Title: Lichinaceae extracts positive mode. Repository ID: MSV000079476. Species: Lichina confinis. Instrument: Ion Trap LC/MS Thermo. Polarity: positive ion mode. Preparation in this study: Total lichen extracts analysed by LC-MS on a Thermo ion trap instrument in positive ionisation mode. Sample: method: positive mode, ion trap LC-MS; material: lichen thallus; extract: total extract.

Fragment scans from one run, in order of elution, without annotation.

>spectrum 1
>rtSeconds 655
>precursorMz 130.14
# mass/charge | INTENSITY
40.91 | 3
56.83 | 8
71.93 | 13
74.02 | 100
126.70 | 12
127.77 | 5
//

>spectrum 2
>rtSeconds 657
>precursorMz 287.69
# mass/charge | INTENSITY
186.91 | 31
210.29 | 34
240.93 | 32
242.90 | 54
245.89 | 43
260.33 | 37
263.54 | 34
269.11 | 100
270.02 | 88
288.04 | 32
//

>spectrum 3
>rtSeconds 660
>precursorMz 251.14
# mass/charge | INTENSITY
149.14 | 18
203.94 | 16
205.01 | 23
215.00 | 17
221.82 | 17
222.82 | 69
223.89 | 21
227.43 | 25
232.96 | 100
248.46 | 19
//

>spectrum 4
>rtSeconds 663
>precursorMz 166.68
# mass/charge | INTENSITY
85.25 | 1
124.17 | 1
125.12 | 2
125.79 | 100
142.71 | 7
143.59 | 73
155.22 | 1
159.03 | 2
161.19 | 4
166.64 | 40
//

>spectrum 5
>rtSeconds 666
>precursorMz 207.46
# mass/charge | INTENSITY
132.93 | 49
144.99 | 50
149.07 | 62
150.67 | 100
175.38 | 46
178.46 | 51
184.82 | 86
188.90 | 61
195.21 | 62
197.94 | 41
//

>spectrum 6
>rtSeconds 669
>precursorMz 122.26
# mass/charge | INTENSITY
99.66 | 3
101.68 | 26
106.76 | 5
108.37 | 8
109.79 | 33
110.56 | 100
117.32 | 14
118.77 | 54
119.48 | 16
122.06 | 69
//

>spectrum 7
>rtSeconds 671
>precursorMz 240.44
# mass/charge | INTENSITY
162.73 | 13
190.59 | 16
194.78 | 41
198.85 | 20
215.92 | 24
222.06 | 18
222.98 | 100
230.69 | 15
232.44 | 43
235.72 | 17
//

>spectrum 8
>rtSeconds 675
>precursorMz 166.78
# mass/charge | INTENSITY
125.11 | 5
125.80 | 100
141.55 | 2
142.52 | 2
143.56 | 97
148.52 | 3
161.33 | 6
162.78 | 3
163.58 | 2
166.67 | 48
//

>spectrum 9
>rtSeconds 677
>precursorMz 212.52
# mass/charge | INTENSITY
166.59 | 51
170.10 | 24
170.91 | 39
181.81 | 25
188.74 | 41
195.02 | 100
196.23 | 45
199.62 | 26
204.09 | 24
207.87 | 35
//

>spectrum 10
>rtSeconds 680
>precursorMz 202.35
# mass/charge | INTENSITY
160.64 | 11
161.45 | 14
170.66 | 11
173.08 | 8
173.73 | 53
178.77 | 100
184.18 | 31
184.97 | 68
189.28 | 17
198.84 | 9
//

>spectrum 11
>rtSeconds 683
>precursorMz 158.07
# mass/charge | INTENSITY
57.04 | 5
102.01 | 55
106.89 | 100
116.05 | 8
124.65 | 46
129.97 | 36
133.74 | 7
145.30 | 4
147.60 | 25
158.05 | 6
//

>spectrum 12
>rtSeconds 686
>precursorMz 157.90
# mass/charge | INTENSITY
46.05 | 5
56.88 | 11
102.05 | 55
106.89 | 100
115.77 | 4
124.77 | 57
129.92 | 53
140.99 | 5
147.51 | 50
148.70 | 5
//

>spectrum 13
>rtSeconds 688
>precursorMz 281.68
# mass/charge | INTENSITY
192.96 | 19
198.02 | 25
203.20 | 21
206.77 | 27
220.96 | 22
223.11 | 22
245.17 | 27
262.98 | 100
265.02 | 19
271.53 | 35
//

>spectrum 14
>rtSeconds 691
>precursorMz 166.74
# mass/charge | INTENSITY
124.01 | 2
125.02 | 8
125.80 | 100
142.36 | 4
143.52 | 94
154.11 | 2
161.29 | 7
162.20 | 2
164.61 | 2
166.76 | 45
//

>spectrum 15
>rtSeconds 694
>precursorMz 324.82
# mass/charge | INTENSITY
193.96 | 80
270.74 | 28
278.97 | 73
295.88 | 32
304.84 | 58
306.09 | 79
307.00 | 100
308.69 | 36
319.42 | 35
324.43 | 69
//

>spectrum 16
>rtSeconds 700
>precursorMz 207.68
# mass/charge | INTENSITY
148.37 | 25
149.08 | 91
151.17 | 43
179.03 | 54
184.80 | 100
188.92 | 39
196.32 | 46
199.36 | 61
205.80 | 49
207.93 | 29
//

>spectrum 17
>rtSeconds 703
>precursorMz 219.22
# mass/charge | INTENSITY
119.18 | 2
120.95 | 1
161.01 | 1
172.89 | 1
200.99 | 2
202.39 | 7
203.08 | 100
204.08 | 12
206.89 | 2
219.22 | 6
//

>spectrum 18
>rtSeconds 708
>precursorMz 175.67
# mass/charge | INTENSITY
118.23 | 30
129.82 | 35
133.11 | 32
133.97 | 53
147.83 | 68
152.04 | 32
157.87 | 47
160.07 | 31
163.17 | 100
172.42 | 27
//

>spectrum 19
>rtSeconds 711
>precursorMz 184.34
# mass/charge | INTENSITY
58.16 | 19
140.81 | 43
142.93 | 100
143.86 | 36
159.84 | 14
160.56 | 89
161.73 | 58
163.55 | 23
175.12 | 21
184.27 | 34
//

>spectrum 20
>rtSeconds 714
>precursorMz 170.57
# mass/charge | INTENSITY
72.02 | 10
89.00 | 100
98.97 | 8
129.70 | 27
145.88 | 10
147.12 | 27
147.79 | 19
152.89 | 24
158.24 | 18
170.67 | 35
//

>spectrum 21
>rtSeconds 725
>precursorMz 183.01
# mass/charge | INTENSITY
93.19 | 2
141.83 | 100
154.86 | 13
158.09 | 5
159.56 | 95
164.88 | 17
172.16 | 3
174.21 | 7
175.26 | 7
182.61 | 76
//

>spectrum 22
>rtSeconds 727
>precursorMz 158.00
# mass/charge | INTENSITY
74.19 | 9
102.05 | 100
106.26 | 11
106.89 | 100
116.11 | 19
124.75 | 86
127.94 | 22
129.95 | 90
145.65 | 11
147.56 | 60
//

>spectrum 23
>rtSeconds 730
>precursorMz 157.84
# mass/charge | INTENSITY
46.02 | 11
85.00 | 6
102.01 | 50
106.86 | 100
115.82 | 11
124.62 | 60
129.82 | 50
142.93 | 12
147.50 | 40
158.15 | 8
//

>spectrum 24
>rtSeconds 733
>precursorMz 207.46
# mass/charge | INTENSITY
119.32 | 31
148.85 | 68
178.95 | 57
179.75 | 27
184.82 | 100
189.96 | 22
196.42 | 32
198.54 | 27
203.65 | 22
207.75 | 50
//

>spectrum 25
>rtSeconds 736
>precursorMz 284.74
# mass/charge | INTENSITY
210.90 | 29
237.22 | 30
238.61 | 78
248.51 | 28
256.77 | 34
260.61 | 39
261.47 | 28
266.91 | 100
278.55 | 36
279.76 | 29
//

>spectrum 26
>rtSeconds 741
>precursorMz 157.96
# mass/charge | INTENSITY
45.90 | 9
101.95 | 100
106.87 | 80
108.93 | 10
119.80 | 11
124.61 | 67
130.12 | 32
142.84 | 12
147.75 | 40
158.15 | 10
//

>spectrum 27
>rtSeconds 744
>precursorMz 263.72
# mass/charge | INTENSITY
174.80 | 5
202.89 | 9
207.01 | 8
218.14 | 6
219.11 | 100
234.06 | 4
234.69 | 17
236.17 | 8
257.62 | 40
258.94 | 7
//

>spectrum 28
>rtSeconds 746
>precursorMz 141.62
# mass/charge | INTENSITY
97.88 | 26
99.24 | 14
113.94 | 100
122.90 | 30
129.01 | 20
130.12 | 28
131.71 | 10
137.86 | 12
138.96 | 37
141.78 | 24
//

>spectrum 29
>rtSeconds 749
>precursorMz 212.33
# mass/charge | INTENSITY
156.22 | 45
166.49 | 42
170.85 | 79
171.82 | 90
176.94 | 41
193.91 | 100
194.97 | 93
199.62 | 71
203.30 | 43
208.40 | 59
//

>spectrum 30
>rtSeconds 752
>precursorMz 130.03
# mass/charge | INTENSITY
57.00 | 18
74.01 | 100
83.39 | 5
89.09 | 4
100.10 | 4
113.66 | 4
114.42 | 4
118.34 | 3
//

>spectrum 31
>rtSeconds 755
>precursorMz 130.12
# mass/charge | INTENSITY
40.82 | 6
56.91 | 9
73.52 | 48
74.17 | 100
99.98 | 11
112.04 | 9
118.63 | 17
//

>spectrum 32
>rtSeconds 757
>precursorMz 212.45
# mass/charge | INTENSITY
94.12 | 30
153.23 | 33
170.06 | 30
171.83 | 31
188.51 | 42
189.92 | 36
192.91 | 36
193.81 | 39
194.92 | 100
212.21 | 84
//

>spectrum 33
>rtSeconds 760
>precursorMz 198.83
# mass/charge | INTENSITY
73.97 | 16
152.87 | 8
156.74 | 6
157.90 | 100
174.47 | 7
175.52 | 49
180.94 | 9
189.15 | 10
195.31 | 6
198.74 | 13
//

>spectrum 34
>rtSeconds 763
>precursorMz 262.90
# mass/charge | INTENSITY
203.30 | 12
231.77 | 17
233.74 | 35
234.65 | 100
244.35 | 11
245.13 | 15
253.02 | 26
256.79 | 44
257.74 | 83
263.14 | 11
//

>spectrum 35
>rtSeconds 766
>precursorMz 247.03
# mass/charge | INTENSITY
106.87 | 8
140.68 | 6
215.66 | 8
217.93 | 7
218.70 | 100
219.60 | 7
235.35 | 6
235.99 | 21
236.59 | 18
241.74 | 42
//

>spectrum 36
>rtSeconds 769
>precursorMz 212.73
# mass/charge | INTENSITY
165.87 | 28
166.89 | 36
171.05 | 13
184.67 | 18
185.29 | 14
186.75 | 14
195.07 | 47
200.93 | 21
207.72 | 15
212.99 | 100
//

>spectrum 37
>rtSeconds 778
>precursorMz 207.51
# mass/charge | INTENSITY
149.04 | 100
151.84 | 14
175.22 | 15
178.94 | 46
183.39 | 17
184.96 | 44
185.89 | 14
196.07 | 15
199.69 | 14
207.14 | 74
//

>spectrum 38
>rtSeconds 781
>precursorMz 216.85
# mass/charge | INTENSITY
155.68 | 39
170.85 | 27
174.33 | 32
175.03 | 61
175.95 | 100
188.01 | 19
190.55 | 29
192.73 | 82
198.99 | 64
217.25 | 51
//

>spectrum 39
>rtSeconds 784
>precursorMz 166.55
# mass/charge | INTENSITY
109.27 | 1
124.43 | 2
125.07 | 3
125.79 | 100
142.72 | 6
143.62 | 69
149.18 | 2
160.26 | 2
161.40 | 7
166.67 | 56
//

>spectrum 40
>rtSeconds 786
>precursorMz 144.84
# mass/charge | INTENSITY
88.04 | 19
99.75 | 7
104.00 | 84
121.07 | 16
121.87 | 50
125.94 | 11
128.01 | 89
137.05 | 25
141.98 | 26
144.71 | 100
//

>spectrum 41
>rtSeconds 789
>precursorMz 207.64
# mass/charge | INTENSITY
129.83 | 34
149.00 | 100
178.68 | 56
179.45 | 31
184.75 | 90
188.87 | 32
190.06 | 59
191.97 | 26
195.85 | 48
207.94 | 66
//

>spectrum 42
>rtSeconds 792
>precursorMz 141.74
# mass/charge | INTENSITY
94.84 | 8
97.90 | 12
99.99 | 13
113.97 | 27
122.91 | 28
129.21 | 9
130.04 | 100
138.04 | 23
138.87 | 32
141.86 | 69
//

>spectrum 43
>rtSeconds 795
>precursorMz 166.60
# mass/charge | INTENSITY
125.17 | 4
125.82 | 100
126.44 | 2
136.51 | 1
139.48 | 2
142.80 | 8
143.59 | 58
161.27 | 4
164.93 | 1
166.70 | 53
//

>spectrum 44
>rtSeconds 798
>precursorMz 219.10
# mass/charge | INTENSITY
147.12 | 4
165.82 | 6
177.23 | 6
195.10 | 9
197.55 | 4
201.04 | 5
203.08 | 100
208.28 | 4
213.43 | 4
219.11 | 8
//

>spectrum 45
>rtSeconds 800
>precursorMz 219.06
# mass/charge | INTENSITY
137.06 | 6
177.70 | 8
190.90 | 8
201.27 | 5
202.46 | 7
203.07 | 100
204.06 | 14
205.90 | 9
206.96 | 5
219.46 | 14
//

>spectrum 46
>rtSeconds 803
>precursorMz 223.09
# mass/charge | INTENSITY
162.90 | 54
176.82 | 71
177.96 | 75
194.92 | 100
203.78 | 36
204.92 | 72
207.83 | 48
210.78 | 36
216.66 | 40
223.12 | 48
//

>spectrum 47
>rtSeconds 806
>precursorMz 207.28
# mass/charge | INTENSITY
98.79 | 28
133.10 | 33
148.89 | 60
161.04 | 24
165.89 | 25
168.86 | 36
184.75 | 49
188.90 | 100
202.11 | 44
203.84 | 32
//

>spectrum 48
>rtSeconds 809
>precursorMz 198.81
# mass/charge | INTENSITY
73.00 | 8
74.05 | 14
154.81 | 9
157.89 | 100
174.67 | 15
175.60 | 42
180.07 | 7
180.93 | 17
196.21 | 18
198.55 | 21
//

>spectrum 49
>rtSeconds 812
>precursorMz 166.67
# mass/charge | INTENSITY
124.57 | 4
125.81 | 100
142.63 | 4
143.58 | 72
148.92 | 6
161.29 | 6
161.92 | 1
162.70 | 3
166.61 | 59
//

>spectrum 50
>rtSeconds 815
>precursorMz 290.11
# mass/charge | INTENSITY
167.97 | 2
234.24 | 5
244.84 | 3
262.03 | 24
262.92 | 4
270.92 | 3
272.13 | 20
273.15 | 5
284.63 | 2
290.11 | 100
//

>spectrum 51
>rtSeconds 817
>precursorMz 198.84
# mass/charge | INTENSITY
73.99 | 13
128.61 | 7
147.82 | 11
156.93 | 15
157.86 | 100
175.43 | 61
180.94 | 11
188.74 | 6
195.21 | 11
198.85 | 16
//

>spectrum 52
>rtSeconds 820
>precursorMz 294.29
# mass/charge | INTENSITY
223.99 | 11
226.91 | 13
237.10 | 11
257.24 | 10
275.43 | 13
276.19 | 28
276.92 | 100
281.62 | 12
283.09 | 9
294.00 | 17
//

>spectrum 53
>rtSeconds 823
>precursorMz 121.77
# mass/charge | INTENSITY
56.76 | 6
75.09 | 9
80.98 | 6
93.10 | 5
105.10 | 10
109.89 | 14
117.93 | 6
118.73 | 100
121.87 | 8
//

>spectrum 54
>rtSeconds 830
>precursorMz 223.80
# mass/charge | INTENSITY
93.00 | 13
120.91 | 15
161.73 | 10
164.84 | 100
176.80 | 24
181.90 | 10
196.01 | 9
200.78 | 49
205.06 | 11
206.06 | 9
//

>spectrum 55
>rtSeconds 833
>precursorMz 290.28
# mass/charge | INTENSITY
121.38 | 2
170.24 | 1
234.23 | 4
244.71 | 1
261.24 | 2
262.22 | 20
263.24 | 3
272.18 | 21
273.15 | 4
290.10 | 100
//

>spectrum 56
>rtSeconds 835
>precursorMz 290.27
# mass/charge | INTENSITY
168.07 | 3
206.28 | 2
234.28 | 6
242.23 | 3
262.13 | 23
263.35 | 2
272.19 | 18
273.12 | 6
277.58 | 1
290.12 | 100
//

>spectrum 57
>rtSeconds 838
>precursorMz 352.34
# mass/charge | INTENSITY
192.56 | 3
219.90 | 5
266.58 | 4
299.37 | 5
328.71 | 3
329.56 | 3
333.25 | 9
334.21 | 16
335.06 | 100
348.07 | 3
//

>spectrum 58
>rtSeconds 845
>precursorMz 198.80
# mass/charge | INTENSITY
73.93 | 17
138.78 | 3
157.87 | 100
162.85 | 6
166.90 | 5
174.21 | 6
175.51 | 27
180.08 | 3
194.31 | 6
198.76 | 17
//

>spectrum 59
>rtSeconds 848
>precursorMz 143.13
# mass/charge | INTENSITY
83.99 | 9
86.89 | 12
88.11 | 9
102.01 | 14
114.09 | 8
119.68 | 100
124.68 | 19
130.45 | 36
137.48 | 13
142.74 | 45
//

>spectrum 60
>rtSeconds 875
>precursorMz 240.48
# mass/charge | INTENSITY
109.07 | 5
169.34 | 8
171.23 | 4
181.54 | 4
182.86 | 37
194.88 | 4
215.83 | 5
216.77 | 6
222.82 | 13
240.17 | 100
//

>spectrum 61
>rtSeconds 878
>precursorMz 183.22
# mass/charge | INTENSITY
126.15 | 4
141.06 | 4
141.84 | 100
142.86 | 3
147.06 | 5
155.85 | 3
158.61 | 4
159.64 | 99
160.65 | 6
164.89 | 13
//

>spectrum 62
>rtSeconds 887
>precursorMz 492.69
# mass/charge | INTENSITY
423.73 | 45
424.90 | 43
430.98 | 45
435.17 | 52
463.58 | 42
474.20 | 100
475.10 | 97
484.14 | 77
487.05 | 39
492.44 | 55
//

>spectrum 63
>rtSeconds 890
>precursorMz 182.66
# mass/charge | INTENSITY
140.80 | 6
141.91 | 90
154.67 | 7
158.92 | 13
159.68 | 71
164.23 | 4
165.03 | 5
171.49 | 5
179.63 | 5
182.73 | 100
//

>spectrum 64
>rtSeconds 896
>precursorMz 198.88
# mass/charge | INTENSITY
73.04 | 13
83.09 | 15
157.88 | 100
174.34 | 17
175.60 | 35
180.68 | 12
186.08 | 10
188.39 | 10
194.96 | 14
198.92 | 32
//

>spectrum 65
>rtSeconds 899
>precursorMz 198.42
# mass/charge | INTENSITY
72.97 | 60
74.26 | 45
99.99 | 54
109.14 | 63
143.08 | 40
157.82 | 100
174.49 | 51
180.95 | 49
192.79 | 44
198.13 | 40
//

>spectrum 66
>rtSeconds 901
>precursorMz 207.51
# mass/charge | INTENSITY
110.25 | 23
149.08 | 100
163.73 | 22
164.98 | 23
178.51 | 32
179.31 | 39
184.82 | 90
189.12 | 35
200.19 | 27
204.65 | 22
//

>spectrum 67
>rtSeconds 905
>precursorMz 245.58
# mass/charge | INTENSITY
160.92 | 28
171.24 | 30
189.02 | 27
198.98 | 33
203.87 | 50
208.91 | 75
216.78 | 40
227.06 | 99
227.97 | 32
245.84 | 100
//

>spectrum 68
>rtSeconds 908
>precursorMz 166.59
# mass/charge | INTENSITY
124.30 | 2
125.02 | 5
125.77 | 100
142.30 | 1
142.95 | 4
143.62 | 49
148.65 | 1
160.78 | 2
164.61 | 2
166.59 | 70
//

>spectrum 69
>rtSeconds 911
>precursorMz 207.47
# mass/charge | INTENSITY
148.98 | 56
151.20 | 16
152.02 | 19
178.69 | 18
184.58 | 24
188.91 | 26
190.21 | 18
200.57 | 15
204.31 | 22
207.29 | 100
//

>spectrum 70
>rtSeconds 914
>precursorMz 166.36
# mass/charge | INTENSITY
109.11 | 1
124.85 | 3
125.77 | 100
142.77 | 5
143.60 | 50
149.40 | 1
161.06 | 2
166.65 | 72
//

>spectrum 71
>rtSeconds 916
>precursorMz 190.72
# mass/charge | INTENSITY
134.55 | 2
144.74 | 25
147.90 | 5
148.71 | 9
149.86 | 89
161.82 | 3
167.54 | 57
173.07 | 3
178.98 | 4
190.69 | 100
//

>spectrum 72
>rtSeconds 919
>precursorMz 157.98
# mass/charge | INTENSITY
45.68 | 6
56.92 | 4
102.08 | 100
106.88 | 16
115.96 | 13
129.56 | 6
137.89 | 3
142.89 | 7
147.79 | 15
157.94 | 18
//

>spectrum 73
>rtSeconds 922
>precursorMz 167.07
# mass/charge | INTENSITY
69.97 | 1
125.17 | 8
125.83 | 100
138.18 | 1
143.55 | 57
153.95 | 3
161.30 | 2
//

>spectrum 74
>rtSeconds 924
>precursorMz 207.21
# mass/charge | INTENSITY
134.78 | 95
136.91 | 52
147.21 | 57
149.20 | 75
151.30 | 50
164.35 | 82
179.27 | 59
184.95 | 59
188.12 | 56
206.93 | 100
//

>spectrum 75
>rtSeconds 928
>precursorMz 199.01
# mass/charge | INTENSITY
72.96 | 48
108.96 | 42
118.97 | 22
137.04 | 20
157.17 | 40
157.98 | 100
170.69 | 21
175.72 | 51
180.96 | 47
198.62 | 82
//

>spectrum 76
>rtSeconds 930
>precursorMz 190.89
# mass/charge | INTENSITY
134.10 | 5
144.85 | 26
148.88 | 6
149.89 | 97
165.85 | 3
166.65 | 7
167.65 | 61
178.59 | 4
185.80 | 7
190.74 | 100
//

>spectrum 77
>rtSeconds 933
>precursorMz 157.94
# mass/charge | INTENSITY
101.97 | 100
106.74 | 26
116.07 | 16
124.56 | 12
129.08 | 12
130.01 | 23
138.99 | 6
142.64 | 12
147.59 | 52
157.88 | 22
//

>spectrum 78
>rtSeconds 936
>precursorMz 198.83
# mass/charge | INTENSITY
73.01 | 17
109.11 | 16
125.38 | 8
154.84 | 10
156.73 | 16
157.89 | 100
174.90 | 11
175.77 | 37
180.90 | 17
198.56 | 33
//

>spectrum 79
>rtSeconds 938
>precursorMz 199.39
# mass/charge | INTENSITY
66.98 | 3
73.06 | 3
108.99 | 3
143.56 | 2
157.12 | 4
157.89 | 100
175.11 | 10
175.76 | 18
180.99 | 5
190.33 | 3
//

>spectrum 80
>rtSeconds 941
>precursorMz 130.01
# mass/charge | INTENSITY
41.00 | 6
57.10 | 18
73.29 | 18
73.98 | 100
118.29 | 11
119.11 | 5
//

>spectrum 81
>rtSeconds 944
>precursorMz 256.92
# mass/charge | INTENSITY
169.14 | 26
186.85 | 29
214.87 | 25
220.23 | 27
235.50 | 49
238.03 | 42
239.03 | 100
246.29 | 30
250.71 | 76
257.20 | 45
//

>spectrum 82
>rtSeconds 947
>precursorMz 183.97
# mass/charge | INTENSITY
124.11 | 6
141.88 | 100
142.89 | 10
159.06 | 16
159.76 | 53
160.76 | 15
164.96 | 10
166.12 | 9
178.67 | 6
183.74 | 32
//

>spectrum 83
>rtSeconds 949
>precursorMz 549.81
# mass/charge | INTENSITY
415.02 | 68
459.60 | 45
507.18 | 65
514.33 | 74
520.95 | 68
521.90 | 45
532.51 | 99
535.64 | 82
539.83 | 51
550.12 | 100
//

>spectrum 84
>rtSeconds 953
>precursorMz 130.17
# mass/charge | INTENSITY
40.75 | 2
42.03 | 9
56.95 | 10
58.08 | 3
73.94 | 100
75.08 | 1
99.91 | 3
117.43 | 3
118.49 | 4
129.91 | 8
//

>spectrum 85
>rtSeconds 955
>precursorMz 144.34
# mass/charge | INTENSITY
72.17 | 7
74.29 | 13
88.01 | 7
100.11 | 17
102.04 | 14
103.97 | 100
121.75 | 49
125.70 | 8
127.55 | 8
144.15 | 15
//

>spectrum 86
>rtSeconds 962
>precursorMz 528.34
# mass/charge | INTENSITY
238.91 | 4
309.08 | 6
425.60 | 6
442.07 | 5
483.05 | 4
484.10 | 7
493.06 | 11
510.22 | 6
511.13 | 100
528.44 | 5
//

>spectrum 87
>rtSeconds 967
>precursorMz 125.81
# mass/charge | INTENSITY
84.27 | 4
85.05 | 100
102.78 | 8
108.01 | 1
114.05 | 2
125.73 | 18
//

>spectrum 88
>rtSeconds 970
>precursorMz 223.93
# mass/charge | INTENSITY
121.00 | 14
164.82 | 100
179.98 | 17
182.06 | 26
194.90 | 23
200.52 | 34
204.91 | 28
205.91 | 17
207.08 | 15
224.07 | 19
//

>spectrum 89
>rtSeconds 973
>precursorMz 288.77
# mass/charge | INTENSITY
105.90 | 47
224.80 | 23
246.41 | 40
247.64 | 25
261.71 | 37
271.10 | 45
276.26 | 52
278.85 | 28
281.30 | 32
288.44 | 100
//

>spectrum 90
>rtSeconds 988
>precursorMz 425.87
# mass/charge | INTENSITY
358.94 | 23
367.20 | 81
368.36 | 37
381.34 | 29
404.99 | 21
406.80 | 100
407.64 | 57
408.53 | 34
409.22 | 35
412.03 | 22
//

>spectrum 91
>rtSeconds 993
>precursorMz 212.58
# mass/charge | INTENSITY
94.21 | 32
152.93 | 31
180.07 | 34
182.70 | 47
184.18 | 68
194.82 | 100
195.44 | 74
200.59 | 50
204.07 | 63
208.56 | 34
//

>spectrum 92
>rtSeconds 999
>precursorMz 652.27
# mass/charge | INTENSITY
313.74 | 17
360.69 | 23
440.33 | 33
515.87 | 21
548.70 | 16
592.00 | 16
609.42 | 28
616.28 | 31
618.26 | 32
635.10 | 100
//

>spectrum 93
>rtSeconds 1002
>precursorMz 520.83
# mass/charge | INTENSITY
294.31 | 26
336.07 | 12
372.90 | 86
376.89 | 18
492.19 | 61
493.21 | 49
502.27 | 12
503.17 | 100
519.15 | 12
520.54 | 81
//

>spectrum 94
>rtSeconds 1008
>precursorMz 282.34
# mass/charge | INTENSITY
165.26 | 17
168.95 | 21
221.94 | 19
226.04 | 18
235.75 | 22
258.83 | 19
265.04 | 53
268.35 | 19
276.06 | 30
282.29 | 100
//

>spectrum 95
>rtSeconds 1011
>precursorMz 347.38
# mass/charge | INTENSITY
278.77 | 35
286.99 | 22
303.12 | 25
310.11 | 22
317.19 | 48
328.21 | 26
331.18 | 27
332.85 | 30
334.91 | 20
347.08 | 100
//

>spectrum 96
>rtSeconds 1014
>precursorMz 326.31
# mass/charge | INTENSITY
219.31 | 16
250.78 | 31
284.99 | 25
301.92 | 40
308.06 | 32
312.18 | 16
318.30 | 17
319.22 | 17
320.52 | 27
326.40 | 100
//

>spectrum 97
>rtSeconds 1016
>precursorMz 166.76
# mass/charge | INTENSITY
124.82 | 4
125.80 | 100
143.15 | 14
143.75 | 29
148.65 | 4
150.68 | 1
155.29 | 4
160.17 | 1
161.16 | 1
166.68 | 66
//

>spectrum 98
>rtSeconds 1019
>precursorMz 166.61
# mass/charge | INTENSITY
121.62 | 4
125.18 | 11
125.82 | 100
142.96 | 10
143.68 | 45
149.16 | 5
151.02 | 3
157.48 | 2
161.71 | 3
166.64 | 78
//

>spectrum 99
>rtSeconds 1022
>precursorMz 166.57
# mass/charge | INTENSITY
121.14 | 1
124.08 | 2
125.78 | 100
141.89 | 1
142.95 | 7
143.66 | 33
144.89 | 1
161.55 | 1
166.64 | 69
//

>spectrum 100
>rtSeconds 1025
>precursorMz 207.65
# mass/charge | INTENSITY
80.99 | 36
116.68 | 14
136.84 | 32
149.07 | 100
151.41 | 15
172.79 | 18
183.72 | 18
189.07 | 41
190.28 | 21
200.37 | 26
//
